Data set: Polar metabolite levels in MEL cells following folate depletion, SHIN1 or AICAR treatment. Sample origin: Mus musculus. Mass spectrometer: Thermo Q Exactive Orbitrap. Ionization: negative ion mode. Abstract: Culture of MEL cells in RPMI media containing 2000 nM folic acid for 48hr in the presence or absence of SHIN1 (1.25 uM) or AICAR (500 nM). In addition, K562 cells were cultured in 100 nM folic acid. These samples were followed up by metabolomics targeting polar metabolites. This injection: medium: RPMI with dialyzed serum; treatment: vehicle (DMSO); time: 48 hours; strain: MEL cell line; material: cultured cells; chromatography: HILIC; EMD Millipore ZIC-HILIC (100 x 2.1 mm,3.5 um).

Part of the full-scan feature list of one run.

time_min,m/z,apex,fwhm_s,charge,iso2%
6.16,377.054,1.9e5,16,-,-
6.16,351.037,1.5e5,67,-,-
6.16,275.088,1.4e5,19,-,-
6.16,381.031,1.1e5,24,-,-
6.16,191.039,1.0e5,22,-,-
6.16,390.067,9.8e4,24,-,-
6.16,390.048,9.6e4,42,-,-
6.16,237.025,9.5e4,33,-,-
6.16,413.057,9.3e4,22,-,-
6.16,433.079,8.6e4,23,-,-
6.16,217.016,8.4e4,10,-,-
6.19,349.058,5.1e5,17,1,-
6.19,391.032,4.0e5,22,-,-
6.19,141.019,3.2e5,19,-,-
6.19,124.004,3.1e5,58,-,-
6.19,368.047,2.4e5,22,-,-
6.19,83.014,2.4e5,24,-,-
6.19,411.041,1.8e5,30,-,-
6.19,364.041,1.3e5,20,-,-
6.19,234.033,1.1e5,77,-,-
6.19,281.014,1.1e5,26,-,-
6.19,327.056,1.1e5,37,-,-
6.19,390.036,1.0e5,22,-,-
6.21,130.022,4.0e5,14,1,-
6.21,194.991,1.5e5,24,-,-
6.21,381.048,9.1e4,45,-,-
6.24,116.928,2.4e5,29,-,-
6.24,290.944,8.9e4,17,-,-
6.26,112.988,1.0e6,16,1,-
6.26,156.030,1.0e6,60,-,-
6.26,85.029,7.2e5,30,1,-
6.26,348.062,1.3e5,17,-,-
6.26,350.036,8.5e4,36,-,-
6.28,363.037,9.5e5,30,-,-
6.28,133.014,7.8e5,6,-,-
6.28,226.996,6.9e5,29,1,33
6.28,383.047,5.9e5,24,1,6
6.28,365.036,5.2e5,23,1,-
6.28,185.020,4.8e5,49,-,-
6.28,189.004,3.0e5,26,-,-
6.28,321.063,3.0e5,19,1,10
6.28,362.041,2.8e5,20,-,-
6.28,165.040,2.8e5,89,-,-
6.28,374.036,2.6e5,29,-,-
6.28,353.036,2.4e5,33,1,-
6.28,247.062,1.4e5,20,-,-
6.28,319.030,1.2e5,78,-,-
6.28,401.058,9.3e4,23,-,-
6.28,141.006,8.9e4,40,-,-
6.28,162.012,8.7e4,33,-,-
6.28,280.030,8.3e4,19,-,-
6.31,236.004,5.8e5,37,1,-
6.31,102.019,4.9e5,22,-,-
6.31,364.052,4.1e5,29,1,-
6.31,337.041,2.8e5,35,1,-
6.31,325.041,2.8e5,37,-,-
6.31,231.014,2.7e5,40,-,-
6.31,243.014,1.6e5,37,-,-
6.31,203.082,1.4e5,13,-,-
6.31,115.999,1.0e5,59,-,-
6.38,112.988,8.0e5,20,-,-
6.38,153.067,1.7e5,14,-,-
6.38,148.044,1.5e5,23,-,-
6.38,373.062,1.1e5,32,-,-
6.38,256.019,8.3e4,33,-,-
6.38,410.057,8.1e4,29,-,-
6.40,107.036,5.2e5,10,-,-
6.40,83.025,4.7e5,6,-,-
6.40,132.057,3.4e5,10,-,-
6.40,136.051,2.3e5,6,-,-
6.40,148.051,2.2e5,9,-,-
6.40,91.030,1.8e5,9,-,-
6.40,209.030,1.5e5,46,-,-
6.40,95.025,1.3e5,10,-,-
6.40,373.106,1.2e5,14,-,-
6.43,229.083,4.4e5,42,1,-
6.45,154.057,4.7e5,22,-,-
6.48,308.026,1.0e5,39,-,-
6.55,260.046,7.3e5,43,-,-
6.55,334.046,2.2e5,55,-,-
6.55,115.020,1.9e5,45,-,-
6.55,233.047,1.6e5,53,-,-
6.55,192.998,1.1e5,40,-,-
6.57,221.012,1.3e5,7,-,-
6.60,139.051,3.4e5,14,-,-
6.60,131.036,2.0e5,10,-,-
6.60,108.020,2.0e5,17,-,-
6.60,95.025,1.6e5,10,-,-
6.60,82.041,1.4e5,13,-,-
6.60,162.067,1.3e5,13,-,-
6.60,152.046,9.7e4,10,-,-
6.60,147.067,9.4e4,20,-,-
6.60,178.072,9.1e4,27,-,-
6.60,112.999,8.0e4,29,-,-
6.62,106.041,7.2e5,9,-,-
6.62,109.040,5.8e5,10,-,-
6.62,157.062,4.8e5,16,1,-
6.62,132.057,4.2e5,12,-,-
6.62,121.052,3.7e5,13,-,-
6.62,212.067,3.5e5,16,1,-
6.62,136.051,3.4e5,12,-,-
6.62,148.051,3.0e5,12,-,-
6.62,122.036,2.9e5,9,-,-
6.62,83.025,2.5e5,9,-,-
6.62,134.036,2.0e5,16,-,-
6.62,175.062,1.5e5,13,-,-
6.62,124.051,1.3e5,14,-,-
6.62,120.056,1.2e5,13,-,-
6.62,150.067,1.1e5,12,-,-
6.62,91.030,1.0e5,7,-,-
6.62,157.052,8.3e4,9,-,-
6.64,107.036,7.7e5,12,-,-
6.64,171.067,1.6e5,10,-,-
6.69,209.066,1.0e5,81,-,-
6.72,222.098,2.9e5,17,-,-
6.74,335.042,9.1e5,59,1,-
6.74,309.046,2.9e5,51,-,-
6.76,199.036,2.2e5,62,-,-
6.76,361.057,1.3e5,17,-,-
6.79,362.053,3.6e5,20,-,-
6.79,253.031,1.5e5,27,-,-
6.79,354.068,1.2e5,36,-,-
6.84,106.041,2.6e5,6,-,-
6.86,243.062,1.3e5,25,-,-
6.89,334.058,4.8e5,19,-,-
6.89,300.036,4.2e5,64,-,-
6.89,343.052,2.6e5,58,1,-
6.91,270.101,1.5e5,62,-,-
6.91,333.062,1.3e5,18,-,-
6.91,266.998,9.8e4,60,-,-
6.91,198.954,9.0e4,61,-,-
6.91,200.067,7.9e4,14,-,-
6.96,107.036,4.5e5,6,-,-
6.96,155.001,4.3e5,80,-,-
6.96,132.057,1.6e5,6,-,-
6.96,121.052,1.5e5,6,-,-
6.96,122.036,1.3e5,6,-,-
6.96,148.051,1.3e5,6,-,-
6.96,136.051,1.1e5,6,-,-
6.96,85.999,9.9e4,6,-,-
6.98,248.002,1.0e5,30,-,-
7.01,200.104,1.2e5,28,-,-
7.05,146.017,2.3e5,127,-,-
7.09,305.067,4.0e5,15,-,-
7.09,208.010,1.7e5,26,-,-
7.09,278.068,1.2e5,15,-,-
7.09,277.084,8.1e4,12,-,-
7.12,134.046,9.6e5,15,1,-
7.12,305.099,1.1e5,17,-,-
7.16,242.015,1.4e5,25,-,-
7.16,224.004,1.1e5,24,-,-
7.20,142.998,6.6e5,25,-,-
7.20,141.017,5.4e5,31,-,-
7.20,99.006,3.0e5,52,-,-
7.20,132.982,1.5e5,44,-,-
7.24,231.051,7.7e5,14,-,-
7.24,259.057,4.7e5,23,-,-
7.24,129.038,4.0e5,7,-,-
7.24,217.083,1.2e5,9,-,-
7.24,116.071,1.1e5,18,-,-
7.24,411.040,9.3e4,9,-,-
7.28,258.061,8.4e5,14,-,-
7.28,379.052,4.7e5,16,-,-
7.28,364.088,3.3e5,11,-,-
7.28,231.062,2.1e5,16,-,-
7.28,100.004,1.8e5,28,-,-
7.28,287.052,1.8e5,21,-,-
7.32,187.036,9.9e5,9,-,-
7.32,260.040,9.2e5,14,-,-
7.32,202.012,8.1e5,7,-,-
7.32,146.046,8.0e5,11,-,-
7.32,236.041,7.3e5,9,-,-
7.32,247.026,6.0e5,9,-,-
7.32,250.020,5.8e5,11,-,-
7.32,300.072,5.6e5,14,-,-
7.32,293.051,5.3e5,23,-,-
7.32,119.035,4.5e5,25,-,-
7.32,193.035,4.4e5,14,-,-
7.32,265.001,4.2e5,9,-,-
7.32,156.030,4.0e5,14,-,-
7.32,142.014,3.9e5,28,-,-
7.32,187.053,3.9e5,11,-,-
7.32,203.067,3.9e5,9,-,-
7.32,170.009,3.5e5,11,-,-
7.32,295.067,3.1e5,11,-,-
7.32,171.066,3.0e5,9,-,-
7.32,361.042,2.9e5,9,-,-
7.32,235.057,2.8e5,11,-,-
7.32,373.089,2.8e5,9,-,-
7.32,251.040,2.7e5,11,-,-
7.32,284.041,2.5e5,11,-,-
7.32,184.025,2.4e5,16,-,-
7.32,321.065,2.2e5,23,-,-
7.32,292.067,2.2e5,18,-,-
7.32,187.009,2.1e5,9,-,-
7.32,246.062,2.1e5,11,-,-
7.32,255.062,1.8e5,11,-,-
7.32,262.056,1.6e5,14,-,-
7.32,289.056,1.5e5,7,-,-
7.32,427.062,1.4e5,7,-,-
7.32,303.083,1.2e5,14,-,-
7.35,322.041,1.1e6,11,-,-
7.35,148.985,9.7e5,11,-,-
7.35,351.057,9.7e5,11,-,-
7.35,275.040,9.2e5,11,-,-
7.35,200.020,9.0e5,11,-,-
7.35,189.004,8.7e5,9,-,-
7.35,218.030,8.3e5,14,-,-
7.35,320.043,7.6e5,11,-,-
7.35,76.012,7.6e5,9,-,-
7.35,263.040,7.4e5,14,-,-
7.35,407.063,7.2e5,9,-,-
7.35,350.109,7.1e5,11,-,-
7.35,397.039,6.9e5,9,-,-
7.35,72.993,6.8e5,11,-,-
7.35,219.014,5.7e5,11,-,-
7.35,334.041,5.7e5,9,-,-
7.35,335.062,5.2e5,14,-,-
7.35,125.996,5.1e5,11,-,-
7.35,238.020,4.6e5,9,-,-
7.35,202.035,4.6e5,11,-,-
7.35,161.045,4.5e5,9,-,-
7.35,286.056,4.5e5,11,-,-
7.35,285.072,4.4e5,23,-,-
7.35,86.001,4.3e5,11,-,-
7.35,344.062,4.0e5,11,-,-
7.35,259.009,3.6e5,11,-,-
7.35,113.024,3.5e5,14,-,-
7.35,290.051,3.3e5,14,-,-
7.35,199.024,3.0e5,11,-,-
7.35,131.035,3.0e5,11,-,-
7.35,274.056,3.0e5,14,-,-
7.35,232.046,2.8e5,14,-,-
7.35,77.013,2.6e5,9,-,-
7.35,172.030,2.6e5,9,-,-
7.35,126.019,2.3e5,14,-,-
7.35,316.067,2.2e5,14,-,-
7.35,154.014,2.2e5,23,-,-
7.35,331.030,2.2e5,9,-,-
7.35,192.051,2.1e5,9,-,-
7.35,173.020,2.0e5,9,-,-
7.35,128.038,1.9e5,9,-,-
7.35,204.051,1.8e5,11,-,-
7.35,374.072,1.8e5,11,-,-
7.35,240.015,1.7e5,9,-,-
7.35,201.004,1.7e5,11,-,-
7.35,90.028,1.7e5,9,-,-
7.35,348.057,1.7e5,14,-,-
7.35,244.046,1.5e5,18,-,-
7.35,359.073,1.4e5,9,-,-
7.35,270.074,1.4e5,9,-,-
7.35,519.111,8.6e4,7,-,-
7.39,128.983,9.1e5,18,-,-
7.39,349.041,8.0e5,11,-,-
7.39,139.999,6.5e5,14,-,-
7.39,171.041,6.3e5,11,-,-
7.39,116.983,5.4e5,11,-,-
7.39,245.030,5.1e5,14,-,-
7.39,393.048,4.7e5,7,-,-
7.39,173.057,4.5e5,9,-,-
7.39,291.035,4.4e5,14,-,-
7.39,221.066,4.0e5,14,-,-
7.39,187.092,3.9e5,9,-,-
7.39,323.062,3.9e5,14,-,-
7.39,360.037,3.7e5,9,-,-
7.39,112.051,3.7e5,11,-,-
7.39,162.041,3.7e5,16,-,-
7.39,333.046,3.5e5,14,-,-
7.39,348.038,3.0e5,11,-,-
7.39,264.072,3.0e5,11,-,-
7.39,169.025,2.9e5,14,-,-
7.39,332.062,2.8e5,14,-,-
7.39,204.015,2.6e5,11,-,-
7.39,386.034,2.5e5,9,-,-
7.39,302.051,2.5e5,21,-,-
7.39,347.042,2.5e5,11,-,-
7.39,243.014,2.4e5,11,-,-
7.39,258.025,2.4e5,16,-,-
7.39,305.051,2.4e5,23,-,-
7.39,287.040,2.3e5,46,-,-
7.39,249.024,1.9e5,11,-,-
7.39,271.007,1.9e5,14,-,-
7.39,339.057,1.8e5,16,-,-
7.39,139.015,1.7e5,14,-,-
7.39,364.033,1.6e5,9,-,-
7.39,73.029,1.5e5,9,-,-
7.39,288.035,1.4e5,11,-,-
7.39,137.104,1.3e5,11,-,-
7.39,403.033,1.3e5,16,-,-
7.39,112.004,9.0e4,11,-,-
7.43,353.046,1.0e6,9,-,-
7.43,329.062,9.8e5,14,-,-
7.43,334.022,9.6e5,9,-,-
7.43,387.037,8.0e5,11,-,-
7.43,133.014,7.8e5,80,-,-
7.43,367.051,7.7e5,11,-,-
7.43,303.035,6.8e5,9,-,-
7.43,112.988,6.7e5,11,-,-
7.43,231.014,5.9e5,16,-,-
7.43,423.058,5.1e5,11,-,-
7.43,116.035,5.0e5,11,-,-
7.43,71.014,4.6e5,14,-,-
7.43,160.025,4.4e5,18,-,-
7.43,274.025,3.2e5,7,-,-
7.43,88.988,2.9e5,23,-,-
7.43,374.041,2.7e5,7,-,-
7.43,198.002,2.6e5,11,-,-
7.43,242.030,1.9e5,18,-,-
7.43,185.056,1.8e5,21,-,-
7.43,504.079,1.8e5,8,1,-
7.43,331.011,1.6e5,9,-,-
7.43,305.015,1.5e5,7,-,-
7.43,273.072,1.5e5,14,-,-
7.43,256.046,1.4e5,16,-,-
7.43,98.025,1.3e5,21,-,-
7.47,361.022,5.6e5,9,-,-
7.47,113.996,5.4e5,9,-,-
7.47,388.052,4.7e5,14,1,-
7.47,345.027,4.7e5,14,-,-
7.47,141.030,3.3e5,11,-,-
7.47,368.046,2.9e5,9,-,-
7.47,123.902,1.6e5,23,-,-
7.47,290.023,1.2e5,9,-,-
7.47,409.042,1.1e5,9,-,-
7.51,390.036,1.0e6,9,-,-
7.51,85.029,5.5e5,16,-,-
7.51,335.042,5.2e5,11,-,-
7.51,99.020,4.1e5,14,-,-
7.51,406.043,3.9e5,21,-,-
7.51,405.048,3.8e5,9,-,-
7.51,363.037,3.4e5,14,-,-
7.51,277.056,3.0e5,25,-,-
7.51,447.058,2.0e5,9,-,-
7.51,103.999,1.5e5,18,-,-
7.51,256.994,1.3e5,14,-,-
7.51,86.025,1.2e5,11,-,-
7.51,382.062,1.1e5,9,-,-
7.54,289.020,6.9e5,56,-,-
7.54,259.093,6.6e5,14,-,-
7.54,294.993,4.9e5,11,-,-
7.54,374.053,3.0e5,9,-,-
7.54,395.046,1.9e5,14,-,-
7.54,96.977,1.2e5,14,-,-
7.54,121.029,1.1e5,18,-,-
7.54,200.067,9.3e4,9,-,-
7.54,429.079,8.4e4,9,-,-
7.58,304.035,9.2e5,11,-,-
7.58,189.021,9.2e5,11,-,-
7.58,247.045,9.1e5,11,-,-
7.58,114.019,6.8e5,27,-,-
7.58,100.985,5.5e5,57,-,-
7.58,361.058,3.4e5,9,-,-
7.58,215.019,3.3e5,18,-,-
7.58,299.040,2.7e5,11,-,-
7.58,263.021,2.5e5,9,-,-
7.58,288.072,2.5e5,14,-,-
7.58,375.074,2.3e5,9,-,-
7.58,172.958,2.0e5,9,-,-
7.58,289.056,1.8e5,7,-,-
7.58,269.030,1.8e5,9,-,-
7.58,293.032,1.7e5,14,-,-
7.58,317.032,1.5e5,9,-,-
7.58,164.056,1.0e5,11,-,-
7.58,109.040,8.9e4,9,-,-
7.58,116.959,8.7e4,9,-,-
7.62,320.062,8.9e5,43,-,-
7.62,144.030,4.8e5,21,-,-
7.62,171.030,4.2e5,18,-,-
7.62,784.153,3.6e5,11,-,-
7.62,364.082,3.0e5,11,-,-
7.62,189.090,2.9e5,14,-,-
7.62,165.019,2.5e5,50,-,-
7.62,255.035,2.3e5,14,-,-
7.62,391.570,1.7e5,9,-,-
7.66,153.019,7.3e5,16,-,-
7.66,297.046,3.4e5,21,-,-
7.66,219.016,2.1e5,9,-,-
7.66,279.035,2.1e5,11,-,-
7.66,183.041,1.5e5,9,-,-
7.70,72.993,8.7e5,16,-,-
7.70,105.025,8.2e5,14,-,-
7.70,330.979,5.0e5,16,-,-
7.70,187.072,4.6e5,16,-,-
7.70,105.038,3.8e5,9,-,-
7.70,105.029,3.2e5,16,-,-
7.70,105.000,2.4e5,11,-,-
7.70,214.035,2.4e5,21,-,-
7.70,215.067,1.9e5,39,-,-
7.73,104.990,1.0e6,14,-,-
7.73,211.046,6.8e5,11,-,-
7.73,105.012,6.8e5,14,-,-
7.73,105.026,5.5e5,11,-,-
7.73,420.144,3.9e5,11,-,-
7.73,119.035,3.7e5,16,-,-
7.73,91.720,8.3e4,9,-,-
7.77,131.015,5.7e5,25,-,-
7.77,318.046,5.6e5,21,-,-
7.77,105.027,5.3e5,11,-,-
7.77,333.046,3.1e5,30,-,-
7.77,204.087,2.7e5,14,-,-
